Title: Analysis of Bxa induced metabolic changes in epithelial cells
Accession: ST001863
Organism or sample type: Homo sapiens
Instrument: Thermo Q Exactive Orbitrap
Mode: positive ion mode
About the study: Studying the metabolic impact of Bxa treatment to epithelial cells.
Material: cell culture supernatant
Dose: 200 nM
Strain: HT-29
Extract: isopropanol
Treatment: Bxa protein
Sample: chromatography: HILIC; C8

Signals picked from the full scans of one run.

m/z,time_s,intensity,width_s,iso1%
202.078,23,6.5e4,4,-
288.290,27,9.2e4,63,19
560.471,27,4.9e4,1,-
316.321,27,4.1e4,63,-
356.280,27,3.6e4,2,19
681.484,27,3.0e4,1,-
466.411,27,2.9e4,2,28
78.723,27,2.4e4,1,-
576.466,27,2.2e4,1,-
550.629,27,2.0e4,1,41
101.115,27,2.0e4,4,-
273.254,28,6.2e4,4,17
118.065,28,5.5e4,32,-
80.948,28,4.1e4,2,-
365.106,28,3.5e4,2,-
334.223,28,2.6e4,10,-
318.228,28,2.6e4,7,21
276.181,28,2.4e4,3,-
290.196,28,2.2e4,4,-
332.207,28,2.0e4,4,-
210.058,28,2.0e4,18,-
316.212,28,1.9e4,12,-
554.463,28,1.8e4,4,-
553.460,28,2.6e4,2,-
218.920,28,2.1e4,3,-
346.223,28,1.8e4,41,-
216.923,28,6.8e4,3,-
90.977,28,2.8e4,4,-
226.952,29,1.1e5,4,-
86.096,29,4.4e4,31,-
144.982,29,4.3e4,31,-
158.964,29,4.2e4,3,-
146.980,29,2.0e4,32,-
250.178,29,1.0e5,25,13
243.942,29,3.5e4,5,-
144.102,29,3.4e4,24,-
185.115,29,3.2e4,7,-
444.309,29,3.0e4,15,-
685.436,29,1.9e4,27,-
186.149,30,7.5e4,15,-
324.077,30,2.1e4,10,-
145.170,30,1.6e5,4,-
172.133,30,2.9e4,14,-
107.967,30,5.4e4,4,-
266.173,31,1.9e4,27,-
141.959,31,1.8e4,7,-
132.102,32,9.7e4,13,-
118.086,32,5.1e4,40,-
128.071,32,3.7e4,41,-
107.967,32,5.1e4,15,-
130.086,33,3.0e4,60,-
100.076,34,5.2e4,8,-
120.081,34,1.8e4,29,-
203.081,36,1.3e5,2,-
166.086,36,3.8e4,41,-
100.076,37,5.5e4,2,-
100.076,38,6.0e4,3,-
81.045,40,2.5e4,37,-
203.081,40,1.3e5,3,-
116.071,41,4.4e4,63,-
100.076,42,6.3e4,6,-
203.081,42,1.3e5,2,-
174.128,43,2.5e4,39,-
482.406,47,1.3e5,63,28
132.102,47,1.0e5,51,-
92.037,47,3.5e4,77,-
496.421,47,4.9e4,64,-
223.988,49,6.6e4,75,-
90.055,50,2.1e4,41,-
146.081,50,1.8e4,40,-
100.076,50,7.0e4,6,-
200.972,50,3.3e4,27,-
300.202,51,2.3e4,62,-
647.459,52,1.8e4,33,-
203.081,53,1.2e5,3,-
263.184,53,4.6e4,58,-
163.133,53,1.3e5,49,-
294.952,54,1.1e5,25,-
615.222,54,3.2e4,3,-
209.154,54,2.5e4,53,-
495.273,54,1.9e4,5,-
514.378,55,3.1e4,5,34
593.241,55,2.4e4,4,27
371.352,55,1.0e5,5,27
566.303,55,7.2e4,5,-
491.302,55,5.3e4,4,22
406.389,55,1.9e4,5,-
269.035,55,6.7e4,7,-
389.363,55,3.9e4,6,27
393.334,56,6.8e4,5,25
388.379,56,5.2e4,6,22
567.306,56,1.8e4,6,-
458.315,56,2.1e4,5,-
268.014,57,3.7e4,9,-
218.970,57,1.9e4,5,-
203.081,58,1.3e5,3,-
473.958,58,5.0e4,7,-
232.986,58,2.3e4,4,-
344.228,58,2.1e4,63,-
297.049,58,2.0e4,7,-
266.983,58,2.1e4,8,-
262.960,58,3.3e4,5,-
337.053,60,1.5e5,7,20
203.081,60,1.2e5,6,-
318.191,60,2.3e4,44,-
376.143,61,4.3e4,7,22
369.079,61,4.3e4,6,-
362.218,61,1.9e4,53,-
453.081,61,2.1e4,4,-
377.046,62,4.2e4,8,-
491.292,62,4.7e4,10,-
266.033,63,2.1e4,7,-
277.144,63,2.1e4,7,-
289.049,63,2.9e4,7,-
495.992,64,4.8e4,7,28
355.076,64,1.8e4,5,-
417.038,66,7.6e4,8,19
519.016,67,2.9e4,6,-
473.958,67,4.9e4,6,-
242.001,69,2.3e4,4,-
273.091,69,2.2e4,6,24
338.093,69,2.1e4,5,-
308.046,69,1.9e4,5,-
267.019,69,1.6e5,5,3
487.974,69,1.2e5,4,5
286.061,69,9.7e4,6,-
266.001,69,8.4e4,5,-
286.986,69,3.9e4,5,-
356.049,69,2.1e4,5,-
237.993,69,9.8e4,4,-
282.030,69,2.0e4,6,-
213.993,69,1.9e4,5,-
262.986,70,2.5e4,6,-
349.865,70,3.1e4,5,-
347.867,70,2.6e4,5,-
408.369,72,1.8e4,20,28
203.081,72,1.2e5,6,-
279.019,72,4.4e4,7,-
380.337,72,2.6e4,52,-
214.180,72,1.8e4,48,-
371.163,73,2.5e4,6,22
125.071,73,1.9e4,23,-
244.191,75,5.1e4,44,19
226.180,75,5.5e4,41,-
166.097,75,3.6e4,53,-
526.432,75,1.1e5,61,-
438.379,75,1.0e5,67,-
614.484,75,6.1e4,61,-
576.535,75,4.4e4,4,-
394.353,75,3.8e4,62,-
548.504,75,3.0e4,5,36
571.461,75,3.0e4,52,26
644.495,75,2.8e4,20,-
127.039,76,3.7e4,6,-
584.474,76,3.3e4,62,-
158.027,76,8.2e4,30,-
512.416,76,6.2e4,61,-
239.149,76,3.3e4,61,-
203.081,77,1.3e5,4,-
424.364,77,5.9e4,60,-
556.442,77,5.2e4,65,-
658.510,77,4.5e4,62,-
540.447,77,4.4e4,61,-
357.147,77,2.4e4,9,-
388.254,77,1.9e4,23,-
195.123,77,3.8e4,60,-
100.076,78,7.5e4,31,-
452.395,78,4.5e4,18,-
158.154,78,2.6e4,17,-
439.383,78,2.6e4,64,21
702.537,78,2.5e4,18,-
659.514,78,1.8e4,18,-
203.081,78,1.3e5,2,-
250.960,78,2.6e4,9,-
600.469,80,4.1e4,64,38
337.053,80,2.1e4,4,-
570.458,80,9.7e4,60,-
195.088,80,4.0e4,61,-
527.435,80,3.5e4,62,-
169.086,80,2.3e4,52,-
628.500,80,2.2e4,61,-
302.269,80,2.2e4,37,-
235.133,80,3.8e4,62,-
469.393,80,1.8e4,21,-
203.081,81,1.3e5,5,-
250.178,81,3.3e4,12,25
615.488,81,2.2e4,21,-
124.897,81,1.9e4,10,-
126.895,81,2.1e4,6,-
124.087,82,7.3e4,72,-
399.123,82,2.1e4,2,-
782.724,85,4.5e4,4,56
794.724,85,1.0e5,4,49
796.739,85,6.2e4,4,65
792.708,85,5.3e4,4,61
778.693,85,2.6e4,3,56
754.692,85,2.1e4,4,-
780.708,85,6.0e4,4,47
766.693,85,4.3e4,4,59
768.708,85,4.3e4,3,54
740.677,85,2.2e4,4,55
764.677,85,1.9e4,4,52
684.614,86,4.5e4,4,43
712.646,86,2.5e4,4,54
668.634,86,2.1e4,3,54
752.677,86,2.1e4,4,48
690.619,86,1.6e5,3,52
714.619,86,1.0e5,3,55
666.619,86,5.7e4,3,48
688.603,86,3.3e4,3,51
383.331,86,2.4e4,5,31
656.583,86,7.0e4,3,43
297.243,86,1.9e4,4,-
687.571,86,1.8e4,4,67
367.336,87,5.3e4,4,36
492.324,87,3.4e4,3,34
722.609,87,2.5e4,4,57
520.356,87,1.9e4,3,32
431.095,87,1.9e4,2,-
319.227,87,1.8e4,4,-
758.222,87,1.1e5,3,64
600.520,87,8.6e4,3,41
628.552,87,8.2e4,3,43
671.577,87,3.5e4,3,48
475.298,87,2.5e4,3,-
776.233,87,1.9e4,3,76
572.489,88,3.2e4,3,33
647.459,88,7.7e4,6,43
706.496,88,2.1e4,4,46
73.717,88,7.4e4,4,-
75.609,88,6.8e4,4,-
73.718,88,4.9e4,4,-
75.609,88,4.6e4,4,-
73.828,88,3.4e4,4,-
685.436,88,3.0e4,4,47
73.829,88,2.3e4,4,-
736.543,88,2.2e4,3,52
75.721,88,2.1e4,3,-
511.473,89,6.4e4,4,30
247.169,89,4.8e4,2,-
497.457,89,3.8e4,4,35
514.483,89,3.2e4,4,38
75.720,89,3.1e4,4,-
528.499,89,5.2e4,4,38
702.214,89,2.6e4,3,61
72.703,90,9.6e4,1,-
468.390,90,6.8e4,65,-
628.195,90,4.1e4,3,48
643.226,91,3.5e4,3,35
554.176,91,3.2e4,3,40
72.703,91,1.7e5,5,-
72.704,91,1.2e5,5,-
72.815,91,6.5e4,5,-
72.815,91,4.3e4,5,-
371.102,91,2.6e4,4,-
70.812,91,2.1e4,5,-
391.285,91,1.1e5,4,25
70.812,91,3.6e4,5,-
680.348,91,3.2e4,5,38
371.316,92,7.2e4,6,21
393.207,92,3.8e4,4,20
688.500,92,2.7e4,4,43
409.184,92,2.3e4,4,18
473.318,92,2.1e4,3,-
463.131,92,1.8e4,3,32
429.373,92,6.4e4,4,-
660.291,92,3.8e4,6,-
204.087,92,3.4e4,3,-
431.095,92,3.2e4,3,33
669.205,92,1.8e4,2,33
377.229,93,6.8e4,4,19
652.186,93,2.1e4,4,49
515.135,93,1.9e5,4,30
403.233,93,1.7e5,4,21
420.332,93,7.1e4,4,25
329.160,93,3.5e4,4,18
537.192,93,2.1e4,4,43
788.288,94,1.1e5,3,40
659.288,94,1.0e5,6,-
532.162,94,9.6e4,4,36
462.210,94,5.1e4,4,32
584.253,94,4.6e4,3,29
353.121,94,3.3e4,4,-
361.222,94,3.4e4,4,18
740.277,94,2.8e4,4,37
186.076,94,2.8e4,4,-
250.178,94,1.9e4,4,-
172.115,94,6.4e4,4,-
251.047,94,3.4e4,4,-
668.256,95,1.7e5,3,36
395.207,95,7.3e4,6,-
337.144,95,6.4e4,3,15
556.255,95,4.7e4,4,39
345.257,95,2.3e4,3,-
489.211,95,1.5e5,3,25
512.286,95,1.2e5,4,27
467.228,95,6.5e4,3,21
511.194,95,5.2e4,3,30
149.023,95,4.7e4,8,-
534.270,95,4.4e4,3,36
546.234,95,3.7e4,3,36
289.238,95,2.4e4,4,-
339.290,95,1.9e4,4,-
531.408,95,1.8e5,4,31
163.075,95,1.7e5,4,9
343.154,95,1.1e5,3,20
528.223,95,4.2e4,4,35
279.159,95,3.4e4,6,-
553.390,95,2.3e4,3,37
311.295,95,2.0e4,4,-
321.167,96,1.3e5,4,15
596.234,96,3.8e4,3,39
360.181,96,3.0e4,3,-
353.139,96,2.6e4,4,-
504.281,96,1.3e5,4,28
562.323,96,4.9e4,4,33
583.216,96,3.9e4,2,39
542.207,96,3.5e4,5,-
518.260,96,8.4e4,4,26
514.192,96,3.6e4,3,28
650.281,96,2.6e4,3,34
576.302,96,2.2e4,4,-
606.292,96,1.9e4,3,-
428.998,97,5.7e4,3,-
425.145,97,3.2e4,3,-
734.277,97,1.2e5,3,39
402.213,97,8.9e4,4,23
669.205,97,6.3e4,2,37
149.060,97,5.5e4,4,-
474.234,97,3.4e4,4,-
315.123,97,2.9e4,3,-
600.245,97,2.5e4,3,32
531.130,97,5.7e4,3,34
562.286,97,3.1e4,5,-
295.227,97,2.9e4,9,-
385.295,97,2.5e4,3,-
548.157,97,2.3e4,3,-
355.285,97,2.1e4,5,-
249.185,97,2.0e4,12,-
396.210,97,1.8e4,7,-
502.265,98,1.7e5,6,27
386.210,98,4.9e4,6,-
297.243,98,4.9e4,5,21
686.266,98,4.8e4,4,38
116.053,98,2.9e4,6,-
281.102,98,2.0e4,7,-
574.265,98,2.0e4,2,-
338.212,98,5.6e4,3,30
270.279,98,4.4e4,3,-
458.275,98,4.3e4,5,28
492.223,98,3.3e4,3,-
597.219,98,3.3e4,3,38
542.224,98,2.5e4,3,-
485.239,98,2.2e4,4,-
281.081,98,1.9e4,4,-
452.228,98,1.1e5,3,21
313.238,98,3.6e4,5,-
507.199,98,2.8e4,4,35
285.206,98,2.2e4,8,-
330.264,98,2.1e4,6,-
435.201,99,9.2e4,3,21
336.196,99,7.0e4,3,26
324.196,99,6.6e4,3,-
620.365,99,6.2e4,3,39
351.180,99,1.9e4,4,-
528.302,99,1.8e4,6,-
322.181,99,1.1e5,3,26
378.213,99,5.2e4,12,-
255.159,99,3.3e4,16,-
289.195,99,2.6e4,4,-
311.185,99,2.6e4,9,-
257.129,99,2.2e4,3,-
354.207,99,9.1e4,4,26
478.205,99,8.1e4,4,33
255.196,99,5.6e4,6,-
553.187,99,3.4e4,4,40
606.349,99,3.1e4,3,-
544.218,99,2.7e4,3,-
625.320,99,2.5e4,4,-
338.111,99,2.3e4,3,-
311.222,99,2.0e4,9,-
227.201,99,1.9e4,4,-
619.200,99,1.8e4,6,-
231.086,100,6.9e4,3,-
219.195,100,6.1e4,4,-
99.044,100,5.3e4,11,-
454.265,100,3.2e4,7,-
283.227,100,2.1e4,6,-
129.018,100,2.0e4,3,-
472.266,100,9.6e4,3,18
455.239,100,8.4e4,3,28
460.182,100,4.4e4,3,-
550.270,100,4.2e4,3,-
650.645,100,3.6e4,3,49
133.049,100,2.3e4,3,-
578.318,101,1.2e5,4,32
302.196,101,4.3e4,7,-
680.267,101,3.4e4,3,34
466.265,101,2.8e4,6,-
416.192,101,2.4e4,4,-
